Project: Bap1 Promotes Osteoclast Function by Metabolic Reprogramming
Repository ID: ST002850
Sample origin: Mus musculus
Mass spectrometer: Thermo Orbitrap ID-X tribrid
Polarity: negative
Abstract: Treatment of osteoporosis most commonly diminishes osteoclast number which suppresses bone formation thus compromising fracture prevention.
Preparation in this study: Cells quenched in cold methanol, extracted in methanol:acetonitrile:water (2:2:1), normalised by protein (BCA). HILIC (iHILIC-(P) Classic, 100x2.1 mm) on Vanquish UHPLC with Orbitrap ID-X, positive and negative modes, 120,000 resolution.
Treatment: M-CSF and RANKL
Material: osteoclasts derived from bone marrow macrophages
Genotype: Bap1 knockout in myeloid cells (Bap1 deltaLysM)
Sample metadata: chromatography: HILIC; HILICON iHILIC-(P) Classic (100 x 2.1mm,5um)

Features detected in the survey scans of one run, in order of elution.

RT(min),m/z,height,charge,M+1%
1.15,115.030,1.6e4,-,-
1.15,554.325,1.5e4,-,-
1.15,148.040,1.3e4,-,-
1.15,806.555,1.2e4,-,-
1.15,144.057,1.0e4,-,-
1.15,223.134,8.6e3,-,-
1.15,164.046,8.1e3,-,-
1.15,287.150,7.7e3,-,-
1.18,138.020,4.2e4,-,-
1.18,283.155,2.9e4,-,-
1.18,200.129,2.5e4,-,-
1.18,178.062,2.4e4,-,-
1.18,157.051,2.4e4,-,-
1.18,171.066,2.0e4,-,-
1.18,99.045,1.7e4,-,-
1.18,93.001,1.6e4,-,-
1.18,343.198,1.5e4,-,-
1.18,132.057,1.5e4,-,-
1.18,150.031,1.4e4,-,-
1.18,189.077,1.4e4,-,-
1.18,237.092,1.2e4,-,-
1.18,113.024,1.0e4,-,-
1.18,139.051,1.0e4,-,-
1.18,177.034,9.8e3,-,-
1.18,135.056,9.8e3,-,-
1.18,125.061,8.8e3,-,-
1.18,133.041,7.8e3,-,-
1.18,152.035,6.7e3,-,-
1.18,176.022,6.5e3,-,-
1.18,270.813,6.2e3,-,-
1.20,502.295,4.5e4,-,-
1.20,462.299,3.6e4,-,-
1.20,403.220,3.3e4,-,-
1.20,171.023,3.3e4,-,-
1.20,131.035,2.8e4,-,-
1.20,105.046,2.4e4,-,-
1.20,99.009,2.3e4,-,-
1.20,464.315,2.2e4,-,-
1.20,136.040,2.1e4,-,-
1.20,237.125,2.1e4,-,-
1.20,79.030,1.8e4,-,-
1.20,763.556,1.7e4,-,-
1.20,74.991,1.7e4,-,-
1.20,134.061,1.4e4,-,-
1.20,123.056,1.3e4,-,-
1.20,111.045,1.1e4,-,-
1.20,147.030,1.0e4,-,-
1.20,133.051,8.9e3,-,-
1.20,142.041,8.3e3,-,-
1.20,175.061,7.8e3,-,-
1.20,126.056,7.0e3,-,-
1.20,141.056,6.7e3,-,-
1.23,159.085,4.5e4,-,-
1.23,120.057,3.9e4,-,-
1.23,476.279,3.7e4,-,-
1.23,632.321,3.3e4,-,-
1.23,151.040,3.3e4,-,-
1.23,177.023,3.2e4,-,-
1.23,763.563,2.7e4,1,61
1.23,143.035,2.5e4,-,-
1.23,118.041,2.4e4,-,-
1.23,82.030,2.2e4,-,-
1.23,136.052,1.9e4,-,-
1.23,227.104,1.8e4,-,-
1.23,146.028,1.7e4,-,-
1.23,167.046,1.6e4,-,-
1.23,298.177,1.6e4,-,-
1.23,127.040,1.6e4,-,-
1.23,761.541,1.4e4,-,-
1.23,125.036,1.2e4,-,-
1.23,251.150,1.0e4,-,-
1.23,124.007,9.1e3,-,-
1.23,134.036,9.1e3,-,-
1.23,148.052,7.7e3,-,-
1.23,219.045,7.7e3,-,-
1.23,314.172,7.2e3,-,-
1.23,68.996,6.8e3,-,-
1.23,190.018,5.4e3,-,-
1.26,146.908,3.4e4,-,-
1.26,450.263,3.0e4,-,-
1.26,68.014,3.0e4,-,-
1.26,229.145,2.2e4,-,-
1.26,108.020,2.1e4,-,-
1.26,111.020,1.8e4,-,-
1.26,238.083,1.7e4,-,-
1.26,148.906,1.7e4,-,-
1.26,127.051,1.5e4,-,-
1.26,139.007,1.4e4,-,-
1.26,112.040,1.2e4,-,-
1.26,122.036,9.8e3,-,-
1.26,238.109,8.2e3,-,-
1.26,150.056,6.8e3,-,-
1.26,215.104,6.3e3,-,-
1.26,277.130,5.6e3,-,-
1.29,95.025,4.4e4,-,-
1.29,194.049,3.3e4,-,-
1.29,145.051,2.7e4,-,-
1.29,144.045,2.4e4,-,-
1.29,146.025,2.2e4,-,-
1.29,630.341,1.8e4,-,-
1.29,628.327,1.8e4,-,-
1.29,565.361,1.7e4,-,-
1.29,553.306,1.7e4,2,56
1.29,424.247,1.7e4,-,-
1.29,226.552,1.5e4,-,-
1.29,162.067,1.5e4,-,-
1.29,116.072,1.3e4,-,-
1.29,161.045,1.1e4,-,-
1.29,111.056,1.0e4,-,-
1.29,385.209,9.4e3,-,-
1.29,102.020,9.1e3,-,-
1.29,81.046,8.8e3,-,-
1.29,516.274,8.7e3,-,-
1.29,136.991,8.2e3,-,-
1.29,239.140,7.8e3,-,-
1.29,284.069,7.2e3,-,-
1.29,156.001,6.9e3,-,-
1.29,201.125,6.4e3,-,-
1.29,177.077,6.3e3,-,-
1.29,248.080,4.4e3,-,-
1.32,137.036,4.0e4,-,-
1.32,288.157,3.6e4,-,-
1.32,570.340,3.3e4,1,26
1.32,97.041,3.3e4,-,-
1.32,100.023,3.1e4,-,-
1.32,237.134,2.9e4,-,-
1.32,540.332,2.6e4,-,-
1.32,437.268,2.6e4,-,-
1.32,74.025,2.5e4,-,-
1.32,158.046,2.5e4,-,-
1.32,92.025,2.4e4,-,-
1.32,96.977,2.3e4,-,-
1.32,580.326,2.2e4,-,-
1.32,568.362,2.1e4,-,-
1.32,75.009,2.0e4,-,-
1.32,435.252,1.9e4,-,-
1.32,219.078,1.8e4,-,-
1.32,258.146,1.4e4,-,-
1.32,93.046,1.2e4,-,-
1.32,381.214,1.1e4,-,-
1.32,150.002,1.1e4,-,-
1.32,94.030,9.2e3,-,-
1.32,438.236,8.6e3,-,-
1.32,273.135,6.7e3,-,-
1.32,122.025,6.4e3,-,-
1.32,159.030,5.5e3,-,-
1.32,93.019,5.3e3,-,-
1.34,409.236,4.3e4,-,-
1.34,554.308,4.1e4,1,31
1.34,318.113,3.7e4,-,-
1.34,193.108,3.3e4,-,-
1.34,554.346,3.1e4,-,-
1.34,162.023,2.4e4,-,-
1.34,234.055,2.4e4,-,-
1.34,537.331,2.2e4,-,-
1.34,114.020,1.7e4,-,-
1.34,284.162,1.4e4,-,-
1.34,738.412,1.4e4,-,-
1.34,213.012,1.2e4,-,-
1.34,248.974,1.0e4,-,-
1.34,209.024,1.0e4,-,-
1.34,105.056,6.9e3,-,-
1.34,272.125,6.1e3,-,-
1.34,103.004,4.7e3,-,-
1.37,87.009,3.3e4,-,-
1.37,528.294,2.5e4,-,-
1.37,95.952,2.4e4,-,-
1.37,164.018,2.2e4,-,-
1.37,164.015,2.0e4,-,-
1.37,542.311,1.8e4,-,-
1.37,182.013,1.6e4,-,-
1.37,112.971,8.1e3,-,-
1.37,189.113,5.8e3,-,-
1.37,97.030,5.8e3,-,-
1.37,359.193,5.3e3,-,-
1.40,201.088,3.5e4,-,-
1.40,100.004,3.0e4,-,-
1.40,327.044,1.7e4,-,-
1.40,174.023,1.3e4,-,-
1.40,164.072,1.1e4,-,-
1.40,316.286,9.1e3,-,-
1.40,575.282,8.3e3,-,-
1.40,515.284,6.6e3,-,-
1.40,227.129,6.4e3,-,-
1.40,180.078,3.0e3,-,-
1.43,124.007,3.7e4,-,-
1.43,111.009,1.5e4,-,-
1.43,329.183,1.3e4,-,-
1.43,231.077,1.1e4,-,-
1.43,400.220,9.2e3,-,-
1.43,355.198,8.3e3,-,-
1.43,156.067,7.2e3,-,-
1.43,225.088,5.7e3,-,-
1.43,254.249,4.8e3,-,-
1.46,147.023,4.6e4,-,-
1.46,88.040,4.2e4,-,-
1.46,215.129,4.0e4,-,-
1.46,189.034,3.2e4,-,-
1.46,172.098,3.0e4,-,-
1.46,86.025,2.8e4,-,-
1.46,120.012,2.6e4,-,-
1.46,142.051,2.5e4,-,-
1.46,100.040,2.1e4,-,-
1.46,272.260,2.1e4,-,-
1.46,304.097,1.8e4,-,-
1.46,241.073,1.5e4,-,-
1.46,419.195,1.5e4,-,-
1.46,289.103,1.4e4,-,-
1.46,155.046,1.3e4,-,-
1.46,450.198,1.3e4,-,-
1.46,225.161,1.3e4,-,-
1.46,71.014,1.2e4,-,-
1.46,144.030,9.7e3,-,-
1.46,244.131,8.7e3,-,-
1.46,274.141,8.3e3,-,-
1.46,344.076,7.9e3,-,-
1.46,575.286,6.8e3,-,-
1.46,442.231,5.8e3,-,-
1.46,146.046,5.6e3,-,-
1.46,84.009,5.5e3,-,-
1.46,138.020,2.7e3,-,-
1.48,115.015,1.8e4,-,-
1.48,166.014,1.6e4,-,-
1.48,117.035,1.4e4,-,-
1.48,166.022,1.4e4,-,-
1.48,194.046,1.4e4,-,-
1.48,167.017,1.4e4,-,-
1.48,173.497,1.4e4,-,-
1.48,149.002,1.3e4,-,-
1.48,176.013,1.1e4,-,-
1.48,386.205,1.1e4,-,-
1.48,166.023,1.0e4,-,-
1.48,166.015,9.5e3,-,-
1.48,100.986,6.4e3,-,-
1.48,125.900,5.9e3,-,-
1.48,345.178,5.8e3,-,-
1.48,385.208,5.5e3,-,-
1.48,174.957,4.6e3,-,-
1.48,315.168,3.5e3,-,-
1.48,127.897,3.3e3,-,-
1.48,585.342,2.8e3,-,-
1.51,133.087,6.7e3,-,-
1.51,526.298,3.2e3,-,-
1.51,92.034,2.4e3,-,-
1.54,722.507,4.6e3,-,-
1.54,166.024,3.4e3,-,-
1.54,198.954,3.1e3,-,-
1.54,232.925,2.4e3,-,-
1.57,166.051,6.2e3,-,-
1.57,156.041,1.7e3,-,-
1.60,121.041,2.8e4,1,7
1.60,281.099,2.3e4,1,13
1.60,215.838,5.3e3,-,-
1.60,356.103,3.4e3,-,-
1.60,107.036,3.1e3,-,-
1.60,296.082,2.8e3,-,-
1.60,115.921,2.8e3,-,-
1.60,297.153,2.5e3,-,-
1.60,124.984,2.2e3,-,-
1.63,161.914,3.1e3,-,-
1.63,444.212,1.8e3,-,-
1.63,89.004,1.5e3,-,-
1.66,76.970,3.0e4,-,-
1.66,146.966,6.9e3,-,-
1.66,89.030,5.5e3,-,-
1.66,235.954,3.7e3,-,-
1.66,217.836,2.5e3,-,-
1.66,336.328,1.5e3,-,-
1.69,96.977,1.6e4,-,-
1.69,293.176,1.1e4,-,-
1.69,92.034,5.9e3,-,-
1.69,339.926,3.5e3,-,-
1.69,603.274,3.5e3,-,-
1.69,250.996,2.6e3,-,-
1.69,170.997,2.5e3,-,-
1.69,273.077,2.4e3,-,-
1.69,243.038,1.7e3,-,-
1.71,186.046,2.1e4,-,-
1.71,196.029,9.7e3,-,-
1.71,206.024,7.3e3,-,-
1.71,194.906,4.0e3,-,-
1.71,450.202,3.0e3,-,-
1.71,258.922,2.6e3,-,-
1.71,321.082,1.5e3,-,-
1.74,259.120,3.8e3,-,-
1.74,89.045,2.6e3,-,-
1.74,89.004,2.4e3,-,-
1.74,88.999,2.3e3,-,-
1.74,89.016,2.2e3,-,-
1.74,154.026,1.6e3,-,-
1.77,178.018,6.7e3,-,-
1.77,92.034,5.9e3,-,-
1.77,424.218,5.0e3,-,-
1.77,195.045,5.0e3,-,-
1.77,85.005,2.6e3,-,-
1.77,193.029,2.4e3,-,-
1.77,113.989,1.8e3,-,-
1.77,88.773,1.5e3,-,-
1.77,115.021,1.5e3,-,-
1.80,150.023,4.1e3,-,-
1.80,140.035,2.2e3,-,-
1.83,116.929,3.4e4,-,-
1.83,228.127,3.2e4,-,-
1.83,160.061,3.1e4,-,-
1.83,114.936,2.8e4,-,-
1.83,87.009,1.8e4,-,-
1.83,181.051,1.7e4,1,17
1.83,424.223,6.9e3,-,-
1.83,504.115,6.5e3,-,-
1.83,273.124,6.2e3,-,-
1.83,172.062,3.9e3,-,-
1.83,163.061,3.2e3,-,-
1.83,145.992,3.0e3,-,-
1.83,206.049,2.9e3,-,-
1.83,89.031,2.8e3,-,-
1.83,304.152,2.1e3,-,-
1.86,151.998,3.7e4,-,-
1.86,88.041,3.5e4,-,-
1.86,181.029,3.0e4,-,-
1.86,229.135,2.3e4,-,-
1.86,405.180,1.7e4,1,15
1.86,119.036,4.7e3,-,-
1.86,141.021,3.3e3,-,-
1.86,252.928,3.3e3,-,-
1.89,405.176,1.2e4,1,21
1.89,117.035,7.3e3,-,-
1.89,386.202,6.3e3,-,-
1.89,195.008,2.2e3,-,-
1.92,116.929,4.3e4,-,-
1.92,308.115,1.3e4,1,19
1.92,152.012,1.1e4,-,-
1.92,326.993,1.1e4,-,-
1.92,169.062,7.7e3,-,-
1.92,302.060,6.1e3,-,-
1.92,273.126,4.9e3,-,-
1.92,162.023,4.8e3,-,-
1.92,504.109,4.6e3,-,-
1.92,143.046,4.4e3,-,-
1.92,334.142,3.6e3,-,-
1.92,96.960,3.5e3,-,-
1.92,412.219,3.5e3,-,-
1.92,137.072,3.3e3,-,-
1.92,93.972,2.7e3,-,-
1.92,223.040,2.6e3,-,-
1.92,127.076,2.2e3,-,-
1.92,149.047,1.9e3,-,-
1.95,251.928,2.4e4,-,-
1.95,208.062,2.0e4,-,-
1.95,87.009,1.5e4,-,-
1.95,184.073,1.2e4,-,-
1.95,79.957,1.1e4,-,-
1.95,149.987,9.3e3,-,-
1.95,386.206,7.4e3,-,-
1.95,157.062,6.2e3,-,-
1.95,81.953,4.0e3,-,-
1.95,151.442,3.9e3,-,-
1.95,660.304,3.9e3,-,-
1.95,235.040,3.3e3,-,-
1.95,152.565,3.3e3,-,-
1.95,152.535,2.4e3,-,-
1.95,87.020,2.2e3,-,-
1.95,115.030,1.5e3,-,-
1.97,96.977,1.7e4,-,-
1.97,326.995,1.4e4,-,-
1.97,191.024,5.2e3,-,-
1.97,112.999,4.6e3,-,-
1.97,363.091,4.4e3,-,-
1.97,151.991,3.5e3,-,-
1.97,151.975,3.0e3,-,-
1.97,152.071,2.5e3,-,-
1.97,95.050,2.4e3,-,-
1.97,249.934,2.1e3,-,-
1.97,133.052,1.8e3,-,-
1.97,82.961,1.7e3,-,-
1.97,151.940,1.5e3,-,-
1.97,138.019,1.4e3,-,-
2.00,76.970,4.5e4,-,-
2.00,173.984,1.7e4,-,-
2.00,151.993,5.4e3,-,-
2.00,100.053,4.4e3,-,-
2.00,107.050,3.3e3,-,-
2.00,77.970,2.1e3,-,-
2.00,342.968,2.0e3,-,-
2.00,152.022,2.0e3,-,-
2.00,152.036,1.9e3,-,-
2.00,151.981,1.8e3,-,-
2.00,448.950,1.8e3,-,-
2.03,83.025,2.9e4,-,-
2.03,111.020,2.2e4,-,-
2.03,152.010,1.2e4,-,-
2.03,79.957,8.1e3,-,-
2.03,201.113,7.4e3,-,-
2.03,152.017,6.4e3,-,-
2.03,151.989,4.8e3,-,-
2.03,79.030,4.5e3,-,-
2.03,151.945,3.4e3,-,-
2.03,412.223,2.9e3,-,-
2.03,503.119,2.6e3,-,-
2.03,446.957,2.2e3,-,-
2.06,143.035,4.1e4,1,6
